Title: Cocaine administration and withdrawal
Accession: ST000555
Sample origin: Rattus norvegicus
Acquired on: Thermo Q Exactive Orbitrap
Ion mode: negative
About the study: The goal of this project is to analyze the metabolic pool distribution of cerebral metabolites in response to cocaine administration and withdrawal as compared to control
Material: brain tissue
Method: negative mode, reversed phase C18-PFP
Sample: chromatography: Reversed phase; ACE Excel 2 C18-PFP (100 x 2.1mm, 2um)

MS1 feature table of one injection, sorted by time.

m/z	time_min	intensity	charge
398.2	2.17	7.3e3	-
657.1	2.17	7.0e3	-
848.4	2.17	6.4e3	-
561.0	2.18	5.9e4	1
439.2	2.18	5.6e4	1
275.1	2.18	4.1e4	-
731.1	2.18	2.8e4	1
603.9	2.18	2.2e4	-
253.1	2.18	1.8e4	-
727.0	2.18	1.6e4	1
254.1	2.18	1.6e4	-
664.3	2.18	1.2e4	1
880.6	2.18	1.1e4	-
121.0	2.18	1.1e4	-
768.5	2.18	1.1e4	-
879.4	2.18	1.1e4	-
335.2	2.18	1.1e4	-
522.3	2.18	1.0e4	-
589.2	2.18	1.0e4	-
195.2	2.18	9.5e3	-
394.1	2.18	9.4e3	-
625.8	2.18	8.7e3	-
343.0	2.18	8.3e3	-
629.1	2.18	6.6e3	-
667.3	2.18	6.5e3	-
278.3	2.18	6.5e3	-
520.3	2.18	6.4e3	-
745.6	2.18	6.3e3	-
657.5	2.18	6.2e3	-
783.2	2.18	6.2e3	-
647.4	2.18	4.2e4	-
569.9	2.18	3.4e4	1
415.3	2.18	3.1e4	-
349.2	2.18	2.1e4	1
625.2	2.18	1.4e4	-
438.2	2.18	1.3e4	-
231.2	2.18	1.1e4	-
316.2	2.18	1.1e4	-
314.2	2.18	9.2e3	-
256.3	2.18	8.8e3	1
302.2	2.18	8.1e3	-
871.2	2.18	7.9e3	-
540.1	2.18	7.9e3	-
529.3	2.18	7.7e3	-
474.2	2.18	7.6e3	-
303.1	2.18	7.4e3	-
708.2	2.18	7.2e3	-
961.3	2.18	7.0e3	-
624.1	2.18	6.7e3	-
379.2	2.18	6.6e3	-
267.2	2.18	6.6e3	-
500.4	2.19	5.4e4	1
434.2	2.19	3.7e4	1
548.3	2.19	3.0e4	-
849.2	2.19	2.3e4	-
559.9	2.19	2.2e4	-
642.3	2.19	1.8e4	-
646.4	2.19	1.5e4	-
705.4	2.19	1.1e4	-
473.3	2.19	9.9e3	-
871.8	2.19	9.4e3	-
884.2	2.19	9.4e3	-
855.1	2.19	8.3e3	-
616.2	2.19	7.9e3	-
851.3	2.19	7.5e3	-
927.2	2.19	7.4e3	-
591.3	2.19	7.2e3	1
620.6	2.19	7.1e3	-
384.2	2.19	6.8e3	-
235.1	2.19	6.3e3	-
659.6	2.19	6.2e3	-
568.9	2.20	5.4e4	-
551.3	2.20	3.1e4	1
340.1	2.20	2.8e4	1
637.4	2.20	1.9e4	-
844.2	2.20	1.3e4	1
632.0	2.20	1.1e4	-
324.2	2.20	8.6e3	-
973.7	2.20	8.1e3	-
611.2	2.20	7.4e3	-
653.2	2.20	7.1e3	-
603.3	2.20	7.0e3	-
610.3	2.20	6.9e3	-
904.8	2.20	6.3e3	1
427.2	2.20	6.0e4	1
839.1	2.20	5.4e4	1
178.1	2.20	3.7e4	1
721.8	2.20	2.4e4	-
301.1	2.20	1.4e4	-
792.5	2.20	1.3e4	-
172.1	2.20	1.1e4	-
630.2	2.20	1.1e4	-
116.1	2.20	1.0e4	-
836.1	2.20	9.4e3	-
249.1	2.20	9.2e3	-
904.3	2.20	8.2e3	-
876.2	2.20	7.2e3	-
655.3	2.20	6.9e3	-
227.2	2.20	6.6e3	-
609.4	2.20	6.4e3	-
250.1	2.20	6.4e3	-
859.2	2.21	3.2e4	1
445.0	2.21	2.4e4	1
458.1	2.21	1.6e4	1
339.3	2.21	1.1e4	-
464.1	2.21	1.1e4	-
444.1	2.21	1.0e4	-
463.2	2.21	9.3e3	-
281.2	2.21	9.2e3	-
656.3	2.21	8.7e3	1
786.2	2.21	8.2e3	-
538.1	2.21	7.2e3	-
673.3	2.21	6.9e3	1
928.2	2.21	6.5e3	-
780.5	2.21	6.4e3	-
382.2	2.21	6.3e3	-
420.2	2.22	3.8e4	1
258.1	2.22	2.9e4	1
260.2	2.22	2.1e4	1
330.2	2.22	1.8e4	-
867.6	2.22	1.1e4	-
926.3	2.22	9.5e3	-
328.3	2.22	7.9e3	-
292.2	2.22	7.5e3	-
694.4	2.22	6.7e3	-
265.2	2.22	6.7e3	-
483.2	2.22	6.6e3	-
668.8	2.22	6.2e3	-
288.1	2.22	3.2e4	1
276.1	2.22	8.8e3	-
830.2	2.23	3.1e4	1
297.1	2.23	1.8e4	-
654.0	2.24	8.7e3	-
218.1	2.24	6.6e3	-
712.9	2.25	2.8e4	-
651.0	2.25	2.5e4	1
396.2	2.25	1.2e4	-
582.2	2.25	9.9e3	1
720.2	2.25	9.6e3	1
735.2	2.25	9.6e3	1
662.1	2.25	8.7e3	-
363.3	2.25	8.7e3	-
417.2	2.25	1.2e4	-
461.2	2.25	9.2e3	1
719.4	2.25	6.8e3	-
782.3	2.26	8.1e3	1
742.9	2.26	6.3e3	-
367.1	2.27	1.9e4	-
373.1	2.27	1.3e4	-
414.2	2.27	7.3e3	-
380.2	2.27	7.2e3	-
282.1	2.28	1.7e4	-
455.1	2.28	1.5e4	1
608.2	2.28	1.1e4	-
271.1	2.28	9.3e3	-
723.3	2.28	7.6e3	-
285.2	2.28	6.9e3	-
499.0	2.29	3.6e4	1
172.1	2.29	1.9e4	-
713.2	2.29	1.6e4	-
521.2	2.29	8.2e3	-
411.2	2.29	6.4e3	-
702.1	2.29	4.0e4	1
423.2	2.29	2.9e4	1
784.1	2.29	2.5e4	1
192.1	2.29	1.9e4	-
712.4	2.29	1.6e4	-
796.4	2.29	7.5e3	-
868.3	2.29	6.7e3	-
862.6	2.30	1.5e4	-
806.2	2.30	7.4e3	1
450.3	2.31	3.3e4	1
815.4	2.31	2.2e4	-
384.2	2.31	9.0e3	1
269.2	2.31	7.7e3	-
580.1	2.31	6.5e3	-
389.0	2.32	1.8e4	-
817.2	2.32	7.7e3	-
397.2	2.32	7.7e3	-
234.1	2.32	6.9e3	-
506.2	2.33	9.2e3	-
826.5	2.33	8.4e3	1
720.6	2.33	7.9e3	-
661.9	2.33	7.6e3	-
550.3	2.33	1.5e4	1
416.1	2.33	1.2e4	-
299.0	2.33	1.1e4	-
417.2	2.33	7.6e3	-
668.1	2.34	9.0e3	1
244.1	2.34	8.8e3	-
258.1	2.35	2.9e4	1
358.1	2.35	1.3e4	-
233.1	2.35	1.1e4	-
616.9	2.35	1.0e4	-
398.2	2.35	9.6e3	-
715.2	2.36	1.2e4	1
976.4	2.36	8.8e3	1
729.6	2.36	6.2e3	-
801.4	2.37	8.7e3	1
972.1	2.37	6.6e3	-
